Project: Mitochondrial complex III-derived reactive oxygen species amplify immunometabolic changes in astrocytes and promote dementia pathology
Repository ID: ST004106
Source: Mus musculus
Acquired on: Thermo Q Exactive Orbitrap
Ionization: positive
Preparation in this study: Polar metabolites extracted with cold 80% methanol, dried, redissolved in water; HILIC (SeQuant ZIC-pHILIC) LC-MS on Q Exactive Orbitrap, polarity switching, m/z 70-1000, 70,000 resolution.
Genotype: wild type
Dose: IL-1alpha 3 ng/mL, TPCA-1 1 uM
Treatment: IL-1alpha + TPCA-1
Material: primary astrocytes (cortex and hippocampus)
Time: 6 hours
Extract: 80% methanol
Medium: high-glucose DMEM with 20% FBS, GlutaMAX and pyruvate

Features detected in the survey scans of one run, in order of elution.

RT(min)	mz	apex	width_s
6.66	295.027	3.2e4	17
6.68	562.176	2.3e5	11
6.68	147.112	2.0e5	34
6.68	727.241	1.6e5	10
6.68	311.134	1.1e5	14
6.68	107.049	1.0e5	15
6.68	375.115	7.9e4	15
6.68	529.699	7.8e4	6
6.68	119.073	6.8e4	9
6.68	353.133	6.3e4	10
6.68	529.196	5.8e4	14
6.68	172.075	5.2e4	6
6.68	683.291	4.8e4	7
6.68	328.099	4.2e4	14
6.68	286.032	3.2e4	15
6.68	399.143	3.2e4	12
6.70	394.160	4.2e5	12
6.70	416.142	3.1e5	14
6.70	234.076	3.1e5	26
6.70	77.038	9.8e4	7
6.70	91.054	9.4e4	12
6.70	148.075	9.1e4	14
6.70	251.076	7.4e4	15
6.70	870.338	6.9e4	9
6.70	435.673	6.6e4	9
6.70	226.024	6.3e4	16
6.70	266.087	5.2e4	16
6.70	161.107	5.0e4	9
6.70	540.687	4.7e4	9
6.70	121.065	4.1e4	11
6.70	104.061	4.0e4	9
6.70	172.116	3.6e4	31
6.72	167.083	4.1e5	14
6.72	131.049	3.3e5	14
6.72	250.050	1.4e5	14
6.72	451.110	1.2e5	12
6.72	435.136	1.2e5	14
6.72	473.093	1.2e5	14
6.72	121.078	1.1e5	9
6.72	245.149	8.3e4	16
6.72	158.165	7.7e4	128
6.72	270.147	7.6e4	21
6.72	495.074	5.9e4	14
6.72	914.302	5.6e4	7
6.72	155.081	4.9e4	33
6.72	153.066	4.3e4	63
6.72	458.121	4.1e4	15
6.72	330.008	3.9e4	9
6.72	172.169	3.6e4	22
6.72	140.034	3.6e4	7
6.72	127.039	3.5e4	10
6.72	564.222	3.2e4	6
6.74	86.096	4.0e5	4
6.74	175.118	3.8e5	29
6.74	248.076	3.0e5	17
6.74	207.081	2.1e5	9
6.74	142.948	8.3e4	253
6.74	147.076	5.2e4	12
6.74	193.154	4.6e4	10
6.74	471.145	4.5e4	11
6.74	623.188	4.1e4	7
6.74	414.099	4.1e4	9
6.74	368.035	3.7e4	16
6.74	83.058	3.6e4	21
6.74	291.107	3.1e4	14
6.74	199.107	3.0e4	50
6.76	327.058	7.8e4	17
6.76	308.097	6.3e4	15
6.76	120.074	5.2e4	15
6.76	134.129	3.6e4	9
6.76	151.144	3.5e4	6
6.76	292.077	3.4e4	15
6.78	76.076	3.1e5	12
6.78	148.097	2.1e5	16
6.78	209.052	4.5e4	6
6.81	484.228	2.0e5	10
6.81	197.000	1.9e5	7
6.81	118.122	1.8e5	16
6.81	506.210	1.3e5	9
6.81	218.138	1.2e5	9
6.81	240.027	6.9e4	9
6.81	165.058	5.9e4	11
6.81	170.080	5.4e4	9
6.81	339.079	4.7e4	9
6.81	215.138	4.6e4	12
6.83	234.022	1.4e5	12
6.83	164.070	8.5e4	18
6.83	132.987	7.8e4	11
6.83	528.192	7.7e4	9
6.83	423.134	7.1e4	7
6.83	392.287	4.8e4	7
6.83	588.200	3.9e4	6
6.83	181.014	3.8e4	7
6.83	659.273	3.7e4	7
6.83	134.060	3.6e4	12
6.85	379.170	3.0e5	10
6.85	360.176	2.1e5	11
6.85	382.158	1.5e5	12
6.85	401.152	6.1e4	9
6.85	439.108	5.2e4	7
6.85	89.060	5.1e4	64
6.87	472.226	2.3e5	10
6.87	205.120	1.6e5	7
6.87	417.126	5.3e4	9
6.87	193.045	4.2e4	11
6.87	363.126	4.1e4	10
6.87	136.021	3.0e4	11
6.89	450.244	3.6e5	11
6.89	204.115	3.5e5	16
6.89	494.207	1.1e5	11
6.89	85.028	9.5e4	6
6.89	625.289	8.3e4	7
6.89	148.042	7.9e4	12
6.89	444.236	5.4e4	5
6.89	165.043	5.0e4	93
6.89	127.123	3.9e4	11
6.89	346.071	3.8e4	7
6.91	117.113	1.5e5	28
6.91	160.097	1.0e5	11
6.91	145.049	1.0e5	15
6.91	305.095	6.5e4	9
6.91	554.216	6.1e4	7
6.91	734.401	4.6e4	7
6.91	132.079	4.1e4	12
6.91	381.168	4.0e4	5
6.93	202.118	1.1e5	15
6.93	213.098	8.9e4	21
6.93	444.738	5.3e4	5
6.93	217.092	4.9e4	17
6.93	87.093	4.7e4	12
6.93	75.031	4.2e4	11
6.93	462.222	4.2e4	6
6.95	367.168	2.2e5	13
6.95	226.104	2.0e5	16
6.95	205.120	1.6e5	9
6.95	591.305	1.5e5	8
6.95	236.124	1.3e5	17
6.95	153.090	8.6e4	28
6.95	516.260	7.0e4	11
6.95	239.063	6.8e4	13
6.95	382.711	5.6e4	7
6.95	156.076	5.5e4	28
6.97	348.173	4.0e5	13
6.97	438.242	3.7e5	12
6.97	700.418	1.1e5	8
6.97	427.244	1.0e5	7
6.97	350.712	9.0e4	8
6.97	194.084	8.5e4	29
6.97	86.093	7.6e4	13
6.97	438.732	6.5e4	7
6.97	191.048	6.1e4	10
6.97	232.102	5.7e4	15
6.97	307.147	4.8e4	8
6.97	252.047	4.7e4	13
6.99	460.223	2.6e5	11
6.99	383.142	1.3e5	15
6.99	285.164	6.9e4	7
6.99	382.210	6.7e4	6
6.99	140.107	6.1e4	16
6.99	428.244	5.6e4	5
6.99	289.069	4.4e4	8
7.01	134.026	1.6e5	15
7.01	277.150	1.3e5	17
7.01	223.165	1.1e5	13
7.01	520.232	1.0e5	12
7.01	217.081	6.8e4	22
7.01	498.250	5.7e4	10
7.01	593.304	5.3e4	8
7.01	673.307	5.2e4	6
7.01	258.093	4.8e4	7
7.03	300.120	7.9e4	15
7.03	84.057	6.5e4	10
7.03	427.176	4.7e4	13
7.03	542.226	3.6e4	7
7.03	273.129	3.2e4	11
7.05	321.201	8.5e4	12
7.05	315.056	6.6e4	38
7.05	158.096	5.9e4	125
7.05	165.043	5.7e4	11
7.05	259.190	4.3e4	13
7.05	185.164	4.1e4	59
7.05	136.112	3.6e4	26
7.05	602.234	3.3e4	5
7.07	209.092	2.6e5	14
7.07	177.136	8.2e4	15
7.07	374.183	7.1e4	15
7.07	238.107	6.6e4	17
7.07	460.238	3.6e4	13
7.07	231.124	2.9e4	20
7.09	235.165	1.6e5	11
7.09	192.065	4.4e4	14
7.09	249.081	4.1e4	7
7.09	455.171	3.4e4	10
7.09	379.087	2.9e4	10
7.11	156.042	2.3e5	11
7.11	324.090	1.2e5	10
7.11	192.101	6.3e4	10
7.11	241.103	5.5e4	14
7.11	257.146	4.3e4	6
7.11	400.079	4.0e4	6
7.11	216.058	2.9e4	31
7.11	356.033	2.9e4	6
7.11	150.055	2.8e4	10
7.13	373.181	2.5e5	16
7.13	283.113	2.0e5	10
7.13	395.163	1.8e5	15
7.13	247.003	1.7e5	11
7.13	202.107	1.5e5	16
7.13	264.081	1.5e5	12
7.13	128.953	8.2e4	17
7.13	165.045	7.5e4	7
7.13	258.074	6.9e4	17
7.13	263.027	6.6e4	12
7.13	225.020	4.9e4	6
7.13	461.196	4.2e4	6
7.13	224.042	4.2e4	12
7.13	94.032	3.8e4	125
7.13	375.178	3.6e4	12
7.13	460.088	3.6e4	7
7.13	243.983	3.5e4	7
7.13	320.074	3.3e4	10
7.13	457.151	3.0e4	9
7.13	267.030	2.9e4	11
7.13	221.115	2.9e4	11
7.13	174.112	2.9e4	13
7.15	118.082	4.0e5	16
7.15	118.093	1.5e5	9
7.15	302.108	6.8e4	7
7.15	329.005	4.6e4	12
7.17	306.028	5.3e4	10
7.17	84.057	4.5e4	17
7.17	392.104	3.9e4	9
7.17	373.321	3.9e4	15
7.17	278.170	3.3e4	7
7.19	328.138	2.3e5	14
7.19	336.124	1.0e5	32
7.19	184.097	7.5e4	15
7.19	334.050	5.7e4	15
7.19	382.093	4.9e4	18
7.19	280.075	3.9e4	11
7.19	182.032	3.7e4	10
7.19	149.023	3.6e4	46
7.19	471.154	3.5e4	10
7.19	203.006	3.4e4	14
7.19	348.038	3.0e4	9
7.19	131.162	3.0e4	34
7.21	236.074	2.5e5	38
7.21	332.096	2.3e5	15
7.21	327.140	1.7e5	12
7.21	380.114	4.8e4	30
7.21	144.138	2.9e4	10
7.23	310.128	4.9e4	11
7.23	758.567	4.6e4	9
7.23	258.068	4.5e4	7
7.23	98.060	4.3e4	116
7.23	138.043	3.0e4	11
7.25	389.150	2.0e5	37
7.25	403.177	5.8e4	22
7.25	427.176	4.9e4	16
7.25	384.144	4.3e4	7
7.25	338.122	2.9e4	9
7.27	460.223	2.2e5	14
7.27	367.168	2.2e5	15
7.27	138.066	1.5e5	11
7.27	405.124	1.4e5	17
7.27	174.131	1.3e5	12
7.27	180.076	1.2e5	11
7.27	132.111	1.1e5	15
7.27	498.250	7.7e4	10
7.27	132.120	7.3e4	7
7.27	86.099	6.8e4	11
7.27	232.102	6.4e4	19
7.27	351.213	5.3e4	7
7.27	673.308	4.8e4	12
7.27	307.146	4.8e4	11
7.27	383.210	3.4e4	7
7.27	365.158	3.2e4	14
7.27	222.079	3.2e4	10
7.27	176.122	3.1e4	11
7.27	150.112	3.0e4	60
7.27	518.239	2.9e4	12
7.29	132.108	4.1e5	14
7.29	257.116	3.4e5	38
7.29	133.107	2.7e5	15
7.29	214.092	2.2e5	19
7.29	274.113	1.3e5	38
7.29	132.092	1.2e5	10
7.29	520.232	1.1e5	12
7.29	165.043	6.5e4	27
7.29	220.069	6.3e4	12
7.29	516.261	6.0e4	12
7.29	294.114	6.0e4	31
7.29	334.100	5.6e4	34
7.29	427.106	5.6e4	19
7.29	285.165	4.9e4	11
7.29	250.050	4.9e4	15
7.29	382.210	4.5e4	9
7.29	438.730	3.7e4	9
7.29	176.091	3.3e4	9
7.29	337.176	3.1e4	6
7.29	451.155	2.9e4	11
7.32	207.081	1.9e5	11
7.32	174.123	1.5e5	17
7.32	383.142	1.5e5	14
7.32	591.305	1.3e5	11
7.32	700.417	1.1e5	7
7.32	349.176	8.3e4	15
7.32	165.044	8.2e4	15
7.32	328.189	7.6e4	12
7.32	427.244	7.3e4	7
7.32	350.712	6.7e4	7
7.32	350.171	6.2e4	11
7.32	199.084	5.9e4	7
7.32	390.152	5.5e4	30
7.32	87.093	4.3e4	16
7.32	744.382	4.1e4	5
7.32	536.206	3.8e4	11
7.32	439.229	3.8e4	7
7.32	542.226	3.6e4	10
7.32	217.092	3.1e4	10
7.32	155.087	3.0e4	9
7.32	522.212	2.9e4	11
7.32	150.091	2.9e4	12
7.34	133.099	3.9e5	11
7.34	449.159	7.6e4	20
7.34	382.711	5.8e4	9
7.34	82.065	4.2e4	12
7.34	127.050	4.0e4	34
7.34	239.111	3.6e4	14
7.34	123.091	3.4e4	94
7.34	789.617	2.9e4	22
7.34	295.072	2.9e4	15
7.36	115.075	4.4e4	16
7.36	273.129	4.4e4	11
7.36	448.174	3.4e4	11
7.36	462.221	3.1e4	11
7.36	216.089	3.1e4	5
7.36	100.050	3.0e4	20
7.36	602.235	2.9e4	17
7.36	139.086	2.8e4	27
7.38	407.223	1.8e5	11
7.38	84.081	1.6e5	177
7.38	178.053	7.0e4	10
7.38	238.071	4.7e4	28
7.38	296.095	4.4e4	21
7.38	140.082	3.1e4	24
7.40	429.205	7.8e4	10
7.40	489.213	5.1e4	7
7.40	451.138	5.1e4	20
7.40	276.128	4.8e4	11
7.40	241.227	4.1e4	21
7.40	450.159	3.3e4	17
7.40	244.066	3.1e4	14
7.40	391.147	2.9e4	27
7.42	336.149	5.3e4	11
7.42	248.079	3.1e4	10
7.44	117.113	1.5e5	79
7.44	317.155	6.8e4	13
7.44	298.110	4.0e4	13
7.46	146.081	3.5e5	13
7.46	318.077	2.4e5	34
7.46	168.063	1.0e5	11
7.46	165.045	9.8e4	11
7.46	378.085	9.6e4	14
7.46	153.090	9.3e4	65
7.46	358.131	7.3e4	11
7.46	374.105	4.4e4	10
7.46	400.079	4.2e4	10
7.46	460.088	4.0e4	14
7.46	418.140	3.9e4	9
7.46	491.193	3.0e4	6
7.46	164.930	3.0e4	44
7.46	440.122	3.0e4	9
7.46	144.138	3.0e4	57
7.46	336.075	3.0e4	15
7.48	138.055	2.1e5	16
7.48	246.082	1.7e5	13
7.48	160.108	1.2e5	10
7.48	416.212	7.8e4	11
7.48	176.128	7.7e4	37
7.48	376.129	3.0e4	9
7.50	227.037	2.4e5	10
7.50	128.953	1.4e5	19
7.50	243.011	3.7e4	10
7.50	144.927	3.6e4	15
7.50	169.133	3.5e4	79
7.50	161.117	2.9e4	71
7.50	231.124	2.9e4	20
7.52	178.086	3.4e5	13
7.52	349.124	4.2e4	10
7.55	247.003	3.1e5	45
7.55	329.006	8.5e4	18
7.55	111.092	5.6e4	112
7.55	288.030	4.1e4	44
7.55	330.973	3.4e4	20
7.55	389.015	3.3e4	13
7.55	308.007	3.0e4	15
7.57	306.028	8.7e4	25
7.57	348.038	7.2e4	27
7.57	313.000	3.7e4	25
